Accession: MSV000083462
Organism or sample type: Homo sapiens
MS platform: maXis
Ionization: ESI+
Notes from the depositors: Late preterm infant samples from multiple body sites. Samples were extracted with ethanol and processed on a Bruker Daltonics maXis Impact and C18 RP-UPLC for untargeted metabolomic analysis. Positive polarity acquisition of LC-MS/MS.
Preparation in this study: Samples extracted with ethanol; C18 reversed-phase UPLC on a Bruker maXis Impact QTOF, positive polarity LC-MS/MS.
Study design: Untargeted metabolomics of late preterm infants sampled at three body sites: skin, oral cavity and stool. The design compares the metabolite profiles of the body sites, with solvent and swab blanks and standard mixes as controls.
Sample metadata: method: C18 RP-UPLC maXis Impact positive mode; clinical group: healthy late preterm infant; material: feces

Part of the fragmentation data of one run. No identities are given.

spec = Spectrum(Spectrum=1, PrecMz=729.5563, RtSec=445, masses=[71.088,85.105,87.047,89.062,90.070,99.120,113.135,117.095,127.152,131.074,133.090,134.092,175.101,177.117,183.216,184.080,221.145,227.241,271.269,311.197,315.297,329.210,367.225,399.084,547.347,663.484,680.459,726.493], heights=[4,9,6,58,5,6,9,9,7,7,100,10,7,47,18,9,7,7,8,10,8,10,10,5,4,5,4,4])

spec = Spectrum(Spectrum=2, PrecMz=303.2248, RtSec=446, masses=[71.016,89.026,99.010,145.090,251.084], heights=[20,100,4,17,5])

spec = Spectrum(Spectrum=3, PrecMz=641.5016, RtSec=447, masses=[85.103,89.063,133.090,177.117,183.216,221.144,325.208,326.212,327.211,337.114,338.117], heights=[2,12,25,11,3,3,100,17,3,71,13])

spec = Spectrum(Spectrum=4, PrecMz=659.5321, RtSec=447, masses=[71.088,85.104,87.047,89.062,99.120,113.137,117.095,127.151,133.090,134.094,141.168,177.117,178.121,183.216,184.220,221.145,227.244,265.171,271.271,272.271,309.199,315.298,355.293,459.293,460.293,641.498,642.503,659.531], heights=[3,9,4,46,5,7,8,9,100,6,3,49,6,18,3,13,6,5,10,3,4,8,14,11,4,27,9,11])

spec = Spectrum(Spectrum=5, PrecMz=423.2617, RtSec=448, masses=[134.988,152.999,154.002,162.984,180.995,181.999,199.006,237.059], heights=[11,43,2,34,100,4,15,5])

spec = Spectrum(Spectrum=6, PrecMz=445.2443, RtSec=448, masses=[179.073,259.041,315.106,333.116,343.173,389.180,390.184,443.346,445.244], heights=[8,7,8,5,2,12,3,100,29])

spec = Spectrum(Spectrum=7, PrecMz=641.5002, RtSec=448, masses=[85.104,89.062,113.136,117.093,127.151,133.090,134.095,175.101,177.117,183.214,217.114,221.144,227.244,239.159,315.299,325.207,326.211,327.209,337.062,337.114,338.117,340.231,355.227,428.285,428.784,592.394,638.435,639.436], heights=[6,32,2,3,4,40,3,3,18,8,3,6,2,2,2,100,18,5,2,68,16,2,2,7,3,2,3,3])

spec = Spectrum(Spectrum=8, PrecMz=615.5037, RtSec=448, masses=[71.089,85.104,87.047,89.062,99.119,111.120,113.136,117.094,127.152,131.075,133.089,134.093,141.168,175.101,177.117,183.215,221.144,227.244,265.171,271.270,315.298,327.210,371.237,406.271,415.266,597.473,598.477,615.504], heights=[5,10,4,46,5,3,5,4,6,4,100,7,4,3,48,18,10,6,5,7,7,3,5,8,17,24,10,7])

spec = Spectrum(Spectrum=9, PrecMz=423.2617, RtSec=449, masses=[134.988,152.999,162.984,180.994,181.998,199.005,237.058], heights=[12,50,36,100,4,15,4])

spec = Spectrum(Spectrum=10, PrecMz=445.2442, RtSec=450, masses=[179.073,259.041,315.105,333.116,389.180,443.346,445.244], heights=[5,4,5,3,8,100,15])

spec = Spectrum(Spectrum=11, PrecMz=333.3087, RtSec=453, masses=[79.060,85.105,89.063,91.056,95.088,105.037,109.105,149.063,150.067], heights=[4,13,9,7,11,32,5,100,11])

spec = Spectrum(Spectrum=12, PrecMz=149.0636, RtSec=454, masses=[77.040,95.052,105.038,106.043,149.063], heights=[20,28,100,10,15])

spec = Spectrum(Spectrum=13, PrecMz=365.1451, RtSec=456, masses=[105.035,159.002,207.058,233.077,243.106,251.087,362.741,365.144], heights=[16,5,5,5,5,6,6,100])

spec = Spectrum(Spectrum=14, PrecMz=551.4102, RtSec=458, masses=[81.071,95.089,109.103,112.029,119.088,123.120,131.005,133.089,149.016,167.026,175.150,197.125,206.130,223.054,243.149,263.243,264.247,319.200,337.213,337.280,338.216,355.224,374.267,374.769,375.270,393.240,548.369,548.868], heights=[3,5,4,3,3,3,12,5,19,15,3,24,28,3,16,10,3,12,68,8,15,9,100,47,12,7,8,3])

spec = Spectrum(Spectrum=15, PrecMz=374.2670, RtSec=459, masses=[81.072,89.061,93.072,95.089,109.103,119.088,123.119,131.005,133.104,135.121,137.135,149.017,149.064,149.136,161.137,167.027,197.126,206.130,223.054,245.233,263.244,319.202,337.213,337.283,338.215,339.222,355.223,356.230], heights=[9,5,5,10,10,3,3,28,5,4,3,33,6,3,3,20,7,6,3,4,9,18,100,4,19,4,15,5])

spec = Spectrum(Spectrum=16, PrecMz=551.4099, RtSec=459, masses=[81.073,95.088,109.104,112.031,123.120,131.005,133.092,149.016,167.026,197.124,206.130,223.055,243.149,263.243,319.201,320.205,337.213,337.282,338.217,339.215,355.225,374.267,374.769,375.270,393.239,548.374,548.869,549.381], heights=[4,7,3,4,3,13,5,22,11,32,36,4,13,12,13,5,72,9,16,4,9,100,59,17,10,7,5,6])

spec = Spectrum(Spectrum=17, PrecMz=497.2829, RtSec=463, masses=[133.089,163.082,177.118,261.115,293.141,303.191,367.148,367.221,395.215,423.211,441.221,442.223,443.339,494.578,497.283], heights=[6,2,2,2,2,6,2,3,7,2,15,4,2,4,100])

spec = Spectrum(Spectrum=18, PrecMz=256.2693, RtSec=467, masses=[74.064,88.078,95.085,97.068,102.094,105.071,116.111,130.128,158.155,256.270], heights=[3,13,2,2,10,2,3,3,2,100])

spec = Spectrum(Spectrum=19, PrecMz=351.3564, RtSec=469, masses=[70.068,81.073,93.023,95.088,99.023,109.104,112.030,112.090,112.996,121.036,131.004,149.017,167.026,223.054,231.149,295.203,313.213,314.212,331.223,332.229,333.227,335.216,349.228], heights=[28,4,9,8,7,6,56,8,4,14,35,44,29,56,8,6,36,5,100,16,4,4,8])

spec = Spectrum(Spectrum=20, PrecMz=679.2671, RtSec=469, masses=[112.031,121.036,223.054,231.149,331.223,337.112,338.117,350.266,350.768,351.268,353.274,354.276,365.144,366.148,387.251,515.410,677.495], heights=[11,3,6,37,2,14,2,100,38,10,52,4,34,6,5,2,22])

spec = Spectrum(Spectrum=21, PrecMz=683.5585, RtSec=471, masses=[112.031,121.037,223.054,231.149,350.266,350.768,351.269,353.274,354.277,355.281,387.251], heights=[8,2,5,25,50,23,6,100,20,3,4])

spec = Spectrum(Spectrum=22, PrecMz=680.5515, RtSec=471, masses=[112.031,121.037,223.054,231.149,232.151,331.224,337.112,338.115,350.266,350.768,351.268,352.263,353.274,354.278,365.144,366.147,387.250,405.262,677.496,678.498], heights=[15,5,8,49,3,3,14,2,97,44,11,3,100,14,27,5,5,3,5,3])

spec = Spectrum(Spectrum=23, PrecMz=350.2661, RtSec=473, masses=[70.068,84.017,93.022,95.089,99.023,112.030,121.036,131.004,149.016,167.028,212.988,223.055,295.205,313.211,314.217,331.225,332.227], heights=[10,5,13,11,10,72,18,59,60,39,6,68,14,46,8,100,17])

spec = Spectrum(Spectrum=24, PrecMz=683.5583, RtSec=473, masses=[112.030,121.037,223.055,231.149,331.224,337.113,338.114,350.266,350.769,351.270,351.772,353.274,354.278,355.279,356.202,365.143,366.147,367.152,387.250,405.263,681.470], heights=[11,5,7,37,3,8,6,72,28,9,2,100,18,3,2,12,15,3,5,2,4])

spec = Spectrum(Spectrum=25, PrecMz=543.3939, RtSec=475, masses=[89.064,115.077,117.093,118.099,133.089,175.136,233.181,313.203,331.218,337.110,338.115,371.245,389.259,390.259,429.289,447.304,487.332,505.346,541.388], heights=[31,21,74,19,27,46,23,49,42,100,20,29,43,26,26,35,20,56,33])

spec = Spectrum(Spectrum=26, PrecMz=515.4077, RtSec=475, masses=[95.087,105.036,112.031,121.035,131.006,149.016,167.026,223.054,231.149,240.153,241.156,295.202,313.211,313.281,314.217,331.222,332.228,349.229,350.267,350.768,351.269,351.769,359.269,370.778,387.250,388.253,405.261,406.266], heights=[3,3,22,8,10,13,6,26,40,10,2,3,16,6,3,35,7,4,100,50,9,4,3,4,27,7,13,4])

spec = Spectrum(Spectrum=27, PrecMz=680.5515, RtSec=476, masses=[231.149,337.111,350.266,350.768,351.269,353.274,354.277,359.272,365.144,387.249,677.495], heights=[7,2,52,23,6,100,15,2,5,3,2])

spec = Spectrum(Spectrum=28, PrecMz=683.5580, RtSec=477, masses=[231.148,350.266,350.767,351.268,353.274,354.277,355.280], heights=[5,25,11,3,100,21,2])

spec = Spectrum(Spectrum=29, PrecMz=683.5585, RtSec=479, masses=[231.148,350.266,350.767,351.271,353.274,354.277,355.280,387.249], heights=[6,28,12,3,100,21,3,2])

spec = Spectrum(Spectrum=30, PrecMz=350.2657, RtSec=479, masses=[93.026,95.088,109.103,112.031,112.992,121.035,131.004,137.137,149.015,167.026,223.054,231.149,239.240,295.197,313.210,313.282,314.212,314.277,331.223,332.223,333.229], heights=[4,4,7,16,5,7,28,3,53,16,23,7,5,5,48,7,6,6,100,15,5])

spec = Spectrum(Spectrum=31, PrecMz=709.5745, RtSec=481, masses=[112.031,184.077,185.081,223.058,231.150,240.150,244.157,339.233,350.264,350.770,353.273,354.278,355.194,355.281,355.694,363.273,363.775,364.275,365.143,366.148,376.283,376.784,379.217,379.289,380.294,381.295,387.249,707.494], heights=[3,22,2,3,15,3,9,2,8,4,100,26,16,3,7,34,17,3,39,10,13,8,2,83,14,3,3,3])

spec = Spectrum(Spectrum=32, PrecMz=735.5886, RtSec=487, masses=[244.156,376.281,376.783,377.284,379.289,380.292,381.295], heights=[3,25,12,4,100,24,3])

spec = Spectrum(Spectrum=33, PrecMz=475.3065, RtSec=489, masses=[107.089,109.102,147.122,251.052,252.054,307.115,308.119,309.121,363.180,364.183,365.181,419.243,420.252,472.344,473.349], heights=[2,3,5,90,13,100,19,3,99,18,4,11,4,3,3])

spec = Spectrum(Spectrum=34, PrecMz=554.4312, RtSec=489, masses=[95.089,112.031,121.103,131.004,135.121,149.011,167.025,207.138,216.143,223.052,244.154,265.257,270.284,321.220,339.228,339.297,340.232,340.296,357.238,358.240,369.342,376.282,376.784,377.290,395.254,396.252,413.264,551.643], heights=[4,10,7,5,3,4,3,13,4,10,28,5,4,6,38,6,9,5,28,4,4,100,41,15,9,5,8,5])

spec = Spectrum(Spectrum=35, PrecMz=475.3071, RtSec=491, masses=[251.052,252.032,252.058,253.060,307.115,308.118,363.179,364.181,419.248,472.347,473.322,473.354,475.306], heights=[85,4,6,3,100,22,90,25,7,4,4,4,3])

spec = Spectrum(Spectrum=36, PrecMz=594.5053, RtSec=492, masses=[73.068,145.125,262.995], heights=[91,100,17])

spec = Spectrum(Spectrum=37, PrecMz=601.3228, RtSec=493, masses=[159.021,177.033,179.072,213.035,215.048,259.039,315.103,316.108,333.112,365.143,415.119,425.181,427.193,443.192,445.210,471.185,472.189,489.198,499.253,500.256,501.271,527.248,528.253,545.261,546.265,547.270,599.461,601.323], heights=[2,3,14,1,2,18,43,5,1,3,2,1,2,3,2,9,3,1,12,3,6,18,5,16,4,1,28,100])

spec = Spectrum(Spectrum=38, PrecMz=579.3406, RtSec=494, masses=[73.065,152.999,162.982,180.993,181.998,191.014,199.003,216.996,219.010,235.006,236.007,237.056,244.990,263.001,264.006,275.074,281.013,291.067,293.122,319.064,337.070,337.114,375.128,393.139,449.203], heights=[2,6,8,51,5,3,10,7,6,38,2,7,17,100,10,2,3,3,4,13,4,3,6,6,7])

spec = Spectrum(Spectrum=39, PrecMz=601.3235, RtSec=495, masses=[159.022,177.033,179.072,197.082,215.048,241.029,259.039,315.104,316.106,365.141,369.114,397.110,427.196,443.188,445.206,471.185,472.188,489.198,499.251,500.254,501.269,527.248,528.254,545.259,546.265,547.266,599.459,601.323], heights=[1,3,13,1,1,1,15,37,6,2,1,1,1,3,2,9,2,1,11,2,4,15,4,18,6,1,5,100])

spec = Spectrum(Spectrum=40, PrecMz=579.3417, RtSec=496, masses=[145.008,152.999,162.984,180.993,181.997,188.999,191.015,199.004,207.011,216.993,219.010,235.005,237.057,244.989,263.000,264.004,275.075,281.010,291.068,293.120,319.064,320.069,337.074,375.130,393.140,449.201], heights=[3,9,7,51,2,2,4,9,2,7,10,37,9,18,100,9,3,4,3,4,13,2,3,5,6,6])

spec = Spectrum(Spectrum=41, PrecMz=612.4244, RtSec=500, masses=[175.140,233.185,315.098,609.354,609.419,609.921,610.351,612.427], heights=[2,1,2,4,4,4,2,100])

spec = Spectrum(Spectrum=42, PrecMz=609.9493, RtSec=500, masses=[117.092,157.125,175.137,233.181,313.202,337.115], heights=[74,27,100,69,28,44])

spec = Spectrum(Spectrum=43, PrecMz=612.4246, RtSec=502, masses=[117.092,175.139,180.993,215.149,233.177,267.162,283.270,331.215,337.110,371.245,389.176,389.257,447.313,563.385,609.309,609.356,609.412,609.928,610.361,612.427], heights=[3,2,1,1,1,1,2,1,1,1,1,2,2,1,1,2,1,2,2,100])

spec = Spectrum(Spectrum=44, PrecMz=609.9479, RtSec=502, masses=[117.096,157.108,175.137,283.273,313.198,337.112,389.258,447.296,505.338,563.389], heights=[100,34,94,30,34,33,46,82,38,33])

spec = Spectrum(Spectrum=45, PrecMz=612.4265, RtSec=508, masses=[157.122,203.031,337.112,451.282,457.271,459.285,505.293,507.294,609.348,610.356,612.423], heights=[4,5,4,6,5,7,5,5,18,11,100])

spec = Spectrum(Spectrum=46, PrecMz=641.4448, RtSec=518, masses=[115.076,117.094,157.107,175.135,186.127,255.161,283.267,313.205,325.203,326.207,337.114,365.146,371.251,389.258,447.300,505.344,563.391,571.416,621.425,639.425,641.448], heights=[1,3,2,2,2,2,1,2,5,1,4,1,1,2,2,2,2,1,3,2,100])

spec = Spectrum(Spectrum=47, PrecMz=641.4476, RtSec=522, masses=[115.078,117.091,173.118,283.271,325.208,337.111,371.245,639.376,641.446], heights=[5,3,4,5,10,9,3,4,100])

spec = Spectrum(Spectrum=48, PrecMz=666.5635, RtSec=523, masses=[73.067,74.069,127.113,145.124,146.128,337.112,365.151,663.483,663.565,664.565], heights=[94,5,5,100,10,14,5,6,14,12])

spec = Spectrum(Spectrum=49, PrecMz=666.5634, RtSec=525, masses=[73.067,117.093,145.125,146.129,157.104,175.134,186.130,337.109,505.357,663.507,663.567,664.458,664.574], heights=[80,22,100,11,11,21,13,14,14,17,30,13,17])

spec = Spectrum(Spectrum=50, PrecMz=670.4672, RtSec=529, masses=[87.046,117.093,157.103,157.128,175.137,186.126,233.177,313.202,331.216,337.107,371.241,389.257,407.208,429.291,447.300,448.308,505.345,506.338,563.382,621.374,621.424,622.434,667.421,667.462,667.514,668.391,668.452,670.468], heights=[1,4,1,1,3,1,3,1,1,1,1,2,1,1,3,1,2,1,2,1,2,1,1,1,1,1,1,100])

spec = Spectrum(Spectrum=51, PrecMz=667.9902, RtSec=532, masses=[115.076,117.093,133.101,157.105,175.134,186.126,215.147,280.263,283.267,389.259,390.268,429.306,447.293,505.346,563.390,564.387,621.428,664.470,664.570,665.513], heights=[53,100,31,44,74,30,32,29,43,74,34,28,98,66,48,33,74,31,69,57])
